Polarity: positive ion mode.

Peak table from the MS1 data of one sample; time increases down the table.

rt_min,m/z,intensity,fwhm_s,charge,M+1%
17.35,443.333,4.1e1,7,-,-
17.35,561.504,3.2e1,4,-,-
17.35,678.691,3.0e1,5,-,-
17.35,649.634,2.7e1,2,-,-
17.35,677.637,2.2e1,5,-,-
17.35,158.964,1.9e1,7,-,-
17.35,718.577,1.7e1,4,-,-
17.36,674.663,4.1e1,6,-,-
17.36,680.693,2.4e1,4,-,-
17.36,715.173,1.0e1,6,-,-
17.37,537.510,3.7e1,4,-,-
17.38,607.586,4.7e1,14,-,-
17.38,524.519,3.7e1,3,-,-
17.38,684.608,2.9e1,4,-,-
17.39,666.685,3.5e1,3,-,-
17.39,670.612,3.2e1,13,-,-
17.39,526.408,2.0e1,5,-,-
17.39,728.706,1.9e1,5,-,-
17.39,717.557,1.7e1,4,-,-
17.39,576.549,4.9e1,3,-,-
17.39,525.505,3.4e1,7,-,-
17.39,424.364,1.8e1,5,-,-
17.39,505.448,1.6e1,8,-,-
17.40,581.569,4.2e1,3,-,-
17.40,628.562,3.7e1,6,-,-
17.40,603.558,3.7e1,4,-,-
17.40,413.270,3.5e1,5,-,-
17.40,546.495,3.2e1,7,-,-
17.40,598.621,2.2e1,9,-,-
17.40,391.283,1.8e1,5,-,-
17.41,536.508,4.8e1,10,-,-
17.41,678.677,4.5e1,5,-,-
17.41,649.634,3.9e1,3,-,-
17.41,523.488,3.0e1,6,-,-
17.41,510.489,3.0e1,8,-,-
17.41,542.554,2.8e1,4,-,-
17.41,599.530,2.7e1,5,-,-
17.41,570.468,2.7e1,5,-,-
17.41,521.470,2.6e1,10,-,-
17.41,507.451,1.7e1,6,-,-
17.41,715.198,1.2e1,5,-,-
17.42,537.517,3.9e1,6,-,-
17.42,567.543,3.1e1,3,-,-
17.42,129.990,2.5e1,4,-,-
17.42,685.204,1.5e1,2,-,-
17.43,593.569,4.3e1,4,-,-
17.43,574.520,4.2e1,6,-,-
17.43,371.276,2.4e1,6,-,-
17.43,657.616,1.4e1,5,-,-
17.44,630.591,4.1e1,4,-,-
17.44,217.104,3.8e1,23,-,-
17.44,560.500,3.8e1,21,-,-
17.44,534.499,3.5e1,5,-,-
17.44,589.531,3.4e1,9,-,-
17.44,569.571,3.1e1,7,-,-
17.44,393.303,1.9e1,9,-,-
17.44,685.622,1.4e1,4,-,-
17.45,487.343,4.3e1,3,-,-
17.45,553.544,3.1e1,3,-,-
17.45,533.479,2.8e1,8,-,-
17.45,557.466,2.2e1,4,-,-
17.45,514.523,1.9e1,6,-,-
17.45,687.643,2.6e1,6,-,-
17.45,671.616,2.3e1,5,-,-
17.45,506.462,2.2e1,6,-,-
17.45,747.547,2.0e1,5,-,-
17.45,701.684,1.7e1,3,-,-
17.46,664.665,5.0e1,5,1,53
17.46,644.612,4.9e1,5,-,-
17.46,565.537,4.0e1,5,-,-
17.46,629.567,3.4e1,11,-,-
17.46,628.578,2.8e1,5,-,-
17.46,673.615,2.5e1,4,-,-
17.46,521.476,2.0e1,4,-,-
17.46,358.255,1.2e1,4,-,-
17.47,588.532,4.5e1,13,-,-
17.47,549.507,3.7e1,8,-,-
17.47,313.235,3.6e1,7,-,-
17.47,721.489,2.4e1,11,-,-
17.47,544.475,2.2e1,8,-,-
17.47,517.440,1.7e1,4,-,-
17.48,609.600,3.9e1,4,-,-
17.48,684.202,3.5e1,4,-,-
17.48,698.217,3.5e1,6,1,60
17.48,406.328,2.9e1,7,-,-
17.48,686.199,2.1e1,8,-,-
17.48,821.551,2.0e1,4,-,-
17.49,694.485,5.0e1,2,-,-
17.49,524.511,4.7e1,5,-,-
17.49,698.207,3.9e1,6,-,-
17.49,690.674,3.6e1,9,-,-
17.49,532.471,2.9e1,3,-,-
17.49,680.691,2.4e1,4,-,-
17.49,775.572,2.0e1,2,-,-
17.49,511.495,1.9e1,7,-,-
17.49,304.975,1.8e1,6,-,-
17.49,498.395,1.7e1,6,-,-
17.49,533.366,1.6e1,8,-,-
17.50,676.662,4.6e1,3,-,-
17.50,401.286,4.4e1,3,-,-
17.50,688.665,3.9e1,11,-,-
17.50,595.597,3.4e1,3,-,-
17.50,553.536,3.3e1,4,-,-
17.50,597.613,3.1e1,5,-,-
17.50,684.642,3.0e1,4,-,-
17.50,102.125,3.0e1,6,-,-
17.50,656.599,3.0e1,4,-,-
17.50,706.502,1.8e1,5,-,-
17.50,749.539,1.6e1,4,-,-
17.50,766.496,1.4e1,5,-,-
17.50,425.360,1.0e1,5,-,-
17.50,638.639,4.6e1,6,-,-
17.50,666.662,4.2e1,6,-,-
17.50,623.624,3.8e1,5,-,-
17.50,642.588,3.3e1,14,-,-
17.50,484.383,2.7e1,4,-,-
17.50,687.438,1.4e1,6,-,-
17.50,111.018,1.2e1,4,-,-
17.51,522.501,4.8e1,5,-,-
17.51,616.581,4.7e1,3,-,-
17.51,548.510,4.4e1,7,-,-
17.51,567.555,4.1e1,14,-,-
17.51,537.505,3.9e1,7,-,-
17.51,575.519,3.9e1,8,-,-
17.51,563.523,3.8e1,10,-,-
17.51,507.461,1.8e1,7,-,-
17.52,593.568,4.4e1,3,-,-
17.52,553.544,3.2e1,6,-,-
17.52,380.335,2.3e1,6,-,-
17.52,494.463,2.3e1,5,-,-
17.52,694.723,1.9e1,4,-,-
17.53,705.515,2.7e1,9,-,-
17.53,699.200,2.1e1,4,-,-
17.54,565.534,3.7e1,7,-,-
17.54,533.464,2.6e1,5,-,-
17.54,657.578,2.4e1,4,-,-
17.54,355.275,2.0e1,6,-,-
17.54,509.484,2.0e1,5,-,-
17.54,480.449,1.5e1,5,-,-
17.54,424.362,1.5e1,4,-,-
17.55,540.537,5.1e1,5,-,-
17.55,313.239,3.6e1,3,-,-
17.55,537.493,3.4e1,6,-,-
17.55,528.427,1.9e1,5,-,-
17.55,502.435,1.1e1,5,-,-
17.55,107.969,1.0e1,4,-,-
17.56,536.507,5.0e1,4,-,-
17.56,633.587,3.5e1,5,-,-
17.56,663.664,2.8e1,3,-,-
17.56,226.956,2.6e1,11,-,-
17.56,401.280,3.4e1,4,-,-
17.56,525.507,2.5e1,5,-,-
17.56,124.085,1.3e1,9,-,-
17.56,678.465,9.1e0,3,-,-
17.57,603.546,3.9e1,6,-,-
17.57,557.444,3.6e1,2,-,-
17.57,385.295,3.4e1,6,-,-
17.57,413.288,2.8e1,6,-,-
17.57,573.501,2.7e1,9,-,-
17.57,716.705,2.3e1,3,-,-
17.57,613.513,2.2e1,4,-,-
17.58,357.261,5.1e1,24,-,-
17.58,401.285,4.8e1,11,-,-
17.58,443.325,3.5e1,7,-,-
17.58,698.669,2.7e1,8,-,-
17.58,112.084,2.1e1,5,-,-
17.58,130.160,1.0e1,3,-,-
17.59,691.498,3.9e1,9,-,-
17.59,522.487,3.7e1,5,-,-
17.59,445.312,3.6e1,4,-,-
17.59,639.647,2.7e1,3,-,-
17.59,498.505,2.1e1,6,-,-
17.60,524.511,4.8e1,6,-,-
17.60,102.128,4.3e1,8,-,-
17.60,605.563,3.4e1,4,-,-
17.60,362.934,2.3e1,3,-,-
17.60,528.538,1.6e1,8,-,-
17.60,611.473,1.2e1,4,-,-
17.61,654.581,2.8e1,5,-,-
17.61,700.665,2.5e1,5,-,-
17.61,498.897,1.3e1,5,-,-
17.61,660.627,4.8e1,8,-,-
17.61,611.624,2.4e1,4,-,-
17.61,701.631,1.9e1,4,-,-
17.61,556.443,1.6e1,7,-,-
17.62,158.966,5.2e1,3,-,-
17.62,630.584,5.0e1,9,-,-
17.62,708.513,3.9e1,13,-,-
17.62,661.629,3.6e1,3,-,-
17.62,496.473,2.7e1,12,-,-
17.62,366.318,2.3e1,3,-,-
17.62,135.004,1.5e1,4,-,-
17.63,690.675,4.1e1,8,-,-
17.63,413.263,3.7e1,8,-,-
17.63,686.451,2.6e1,5,-,-
17.63,498.392,1.6e1,3,-,-
17.64,658.621,4.3e1,8,-,-
17.64,666.656,3.7e1,4,-,-
17.64,506.464,2.0e1,7,-,-
17.64,598.624,2.0e1,4,-,-
17.64,410.353,1.6e1,4,-,-
17.65,652.650,3.8e1,3,-,-
17.65,510.496,2.9e1,2,-,-
17.65,401.941,1.7e1,3,-,-
17.66,522.500,3.5e1,5,-,-
17.66,561.496,3.2e1,4,-,-
17.66,571.493,2.9e1,5,-,-
17.66,569.558,2.3e1,5,-,-
17.66,673.521,1.1e1,6,-,-
17.67,644.601,4.4e1,11,-,-
17.67,692.692,3.7e1,11,-,-
17.67,443.331,3.2e1,4,-,-
17.67,391.281,1.7e1,5,-,-
17.67,658.608,4.6e1,6,-,-
17.67,614.549,4.3e1,4,-,-
17.67,445.304,3.3e1,8,-,-
17.67,661.639,2.9e1,7,-,-
17.67,584.601,2.8e1,7,-,-
17.67,541.551,2.2e1,4,-,-
17.68,638.649,4.9e1,9,-,-
17.68,664.666,4.8e1,13,-,-
17.68,534.494,4.4e1,8,-,-
17.68,680.678,4.1e1,4,-,-
17.68,589.534,3.5e1,9,-,-
17.68,129.988,3.1e1,17,-,-
17.68,585.498,3.0e1,4,-,-
17.68,543.443,2.7e1,3,-,-
17.68,556.580,2.2e1,4,-,-
17.68,430.910,2.2e1,6,-,-
17.68,718.547,1.4e1,3,-,-
17.69,638.641,5.0e1,4,-,-
17.69,756.634,1.6e1,5,-,-
17.70,548.503,4.4e1,4,-,-
17.70,656.596,3.5e1,5,-,-
17.70,688.651,3.5e1,8,-,-
17.70,686.640,3.1e1,8,-,-
17.70,560.515,3.1e1,4,-,-
17.70,313.232,2.6e1,9,-,-
17.70,544.474,2.5e1,6,-,-
17.70,728.689,2.4e1,6,-,-
17.70,492.453,1.4e1,7,-,-
17.70,526.417,1.4e1,3,-,-
17.71,591.548,4.5e1,4,-,-
17.71,704.686,3.2e1,10,-,-
17.72,719.545,4.1e1,7,-,-
17.72,659.616,2.9e1,6,-,-
17.72,533.472,2.8e1,7,-,-
17.72,626.559,2.6e1,8,-,-
17.72,775.589,9.4e0,5,-,-
17.72,568.561,5.1e1,4,-,-
17.72,565.532,5.0e1,8,-,-
17.72,574.521,4.2e1,8,-,-
17.72,639.661,3.8e1,4,-,-
17.72,611.602,3.3e1,6,-,-
17.72,619.602,3.1e1,5,-,-
17.72,613.516,2.5e1,4,-,-
17.72,747.543,1.7e1,6,-,-
17.72,415.301,1.7e1,4,-,-
17.72,707.505,1.7e1,3,-,-
17.73,548.515,4.4e1,3,-,-
17.73,656.612,3.9e1,5,-,-
17.73,573.487,3.6e1,5,-,-
17.73,217.103,3.2e1,5,-,-
17.73,680.712,2.6e1,4,-,-
17.73,668.604,2.3e1,8,-,-
17.73,273.168,2.0e1,5,-,-
17.74,551.513,5.2e1,6,-,-
17.74,523.492,3.3e1,4,-,-
17.74,549.509,3.3e1,8,-,-
17.74,546.491,3.2e1,4,-,-
17.74,601.527,3.2e1,4,-,-
17.74,670.606,3.0e1,4,-,-
17.74,555.564,2.7e1,6,-,-
17.74,718.706,2.2e1,4,-,-
17.74,491.425,1.4e1,5,-,-
17.75,674.642,4.7e1,9,-,-
17.75,688.665,3.9e1,6,-,-
17.75,512.510,3.6e1,5,-,-
17.75,556.571,3.1e1,5,-,-
17.75,694.481,2.8e1,5,-,-
17.75,506.458,1.9e1,3,-,-
17.75,685.623,1.4e1,3,-,-
17.76,602.554,5.1e1,8,-,-
17.76,658.609,3.9e1,3,-,-
17.76,534.504,3.8e1,4,-,-
17.76,539.528,3.1e1,19,-,-
17.76,673.639,2.8e1,5,-,-
17.76,226.959,2.4e1,4,-,-
17.76,611.507,1.7e1,3,-,-
17.76,170.093,1.5e1,6,-,-
17.77,597.595,3.5e1,4,-,-
17.78,611.622,3.4e1,5,-,-
17.78,676.660,4.8e1,4,-,-
17.78,561.501,3.7e1,2,-,-
17.78,595.585,3.7e1,4,-,-
17.78,585.484,2.6e1,5,-,-
17.78,440.374,2.5e1,5,-,-
17.79,605.576,4.5e1,3,-,-
17.79,649.647,3.2e1,4,-,-
17.81,533.733,4.7e1,3,-,-
17.81,523.713,4.0e1,3,-,-
17.82,566.708,4.0e1,3,-,-
17.82,109.962,3.8e1,3,-,-
17.83,399.815,3.5e1,2,-,-
17.83,477.729,1.9e1,4,-,-
17.83,240.892,3.7e1,3,-,-
17.83,488.731,1.9e1,3,-,-
17.84,158.001,5.1e1,4,-,-
17.84,126.965,3.6e1,4,-,-
17.84,163.991,2.1e1,7,-,-
17.85,446.722,2.7e1,2,-,-
17.87,414.760,1.2e1,6,-,-
17.88,354.835,4.9e1,4,-,-
17.88,370.835,3.9e1,6,-,-
17.88,342.813,3.5e1,5,-,-
17.88,217.863,3.0e1,5,-,-
17.88,399.829,2.3e1,3,-,-
17.88,427.744,2.0e1,3,-,-
17.88,459.719,1.8e1,3,-,-
17.88,215.894,1.7e1,4,-,-
17.88,143.923,1.1e1,4,-,-
17.89,425.759,4.3e1,5,-,-
17.89,214.896,2.2e1,5,-,-
17.89,174.954,5.0e1,2,-,-
17.89,133.929,3.6e1,5,-,-
17.89,348.783,2.2e1,2,-,-
17.90,187.955,1.4e1,6,-,-
17.91,358.816,4.5e1,3,-,-
17.91,293.855,3.6e1,5,-,-
17.91,100.509,2.7e1,8,-,-
17.91,129.957,2.0e1,7,-,-
17.91,449.793,1.2e1,3,-,-
17.93,156.967,5.1e1,5,-,-
17.93,153.956,2.0e1,4,-,-
17.94,112.962,5.2e1,9,-,-
17.94,184.974,4.4e1,4,-,-
17.94,239.894,2.7e1,4,-,-
17.94,201.002,1.6e1,2,-,-
17.94,143.044,1.1e1,7,-,-
17.94,494.805,2.8e1,4,-,-
17.94,153.951,1.8e1,4,-,-
17.94,375.787,1.6e1,4,-,-
17.95,299.900,3.6e1,5,-,-
17.95,110.519,3.3e1,11,-,-
17.95,262.856,2.5e1,3,-,-
17.95,163.990,2.0e1,5,-,-
17.95,124.956,1.4e1,6,-,-
17.96,137.988,3.3e1,5,-,-
17.96,140.959,3.0e1,8,-,-
17.96,146.978,2.5e1,5,-,-
17.96,295.878,1.3e1,5,-,-
17.96,111.519,1.3e1,4,-,-
17.96,109.968,1.0e1,6,-,-
17.97,131.934,2.2e1,4,-,-
17.97,110.975,8.1e0,4,-,-
17.97,208.948,7.8e0,3,-,-
17.98,127.963,1.5e1,6,-,-
17.98,236.933,1.1e1,7,-,-
17.98,342.809,7.1e0,4,-,-
17.99,130.012,1.2e1,4,-,-
17.99,152.992,2.0e1,3,-,-
17.99,525.712,2.0e1,8,-,-
17.99,127.456,1.6e1,5,-,-
17.99,180.991,1.6e1,3,-,-
17.99,253.913,1.1e1,3,-,-
17.99,206.428,9.8e0,4,-,-
17.99,174.962,9.1e0,3,-,-
17.99,103.957,8.1e0,5,-,-
17.99,332.793,8.1e0,7,-,-
18.00,213.886,2.0e1,7,-,-
18.00,409.798,1.1e1,3,-,-
18.01,145.930,4.4e1,7,-,-
18.02,285.900,1.7e1,5,-,-
18.02,185.924,1.6e1,4,-,-
18.02,288.884,1.6e1,5,-,-
18.02,111.523,1.5e1,4,-,-
18.03,109.021,1.9e1,10,-,-
18.03,525.702,1.5e1,7,-,-
18.03,125.472,1.2e1,10,-,-
18.04,259.884,4.7e1,4,-,-
18.04,263.869,4.3e1,13,-,-
18.04,471.796,1.1e1,7,-,-
18.04,195.998,7.1e0,6,-,-
18.05,206.432,1.0e1,6,-,-
18.05,131.973,2.6e1,5,-,-
18.05,247.866,1.6e1,3,-,-
18.05,597.630,1.5e1,4,-,-
18.05,305.897,1.3e1,5,-,-
18.05,143.037,6.1e0,3,-,-
18.06,149.957,3.3e1,6,-,-
18.06,143.957,3.0e1,4,-,-
18.06,125.468,1.0e1,5,-,-
18.07,291.869,2.0e1,3,-,-
18.07,361.791,1.6e1,6,-,-
18.07,316.787,1.0e1,7,-,-
18.07,187.958,9.1e0,6,-,-
18.07,148.468,6.5e0,3,-,-
18.08,115.965,3.9e1,8,-,-
18.08,276.896,3.2e1,12,-,-
18.08,185.924,1.4e1,4,-,-
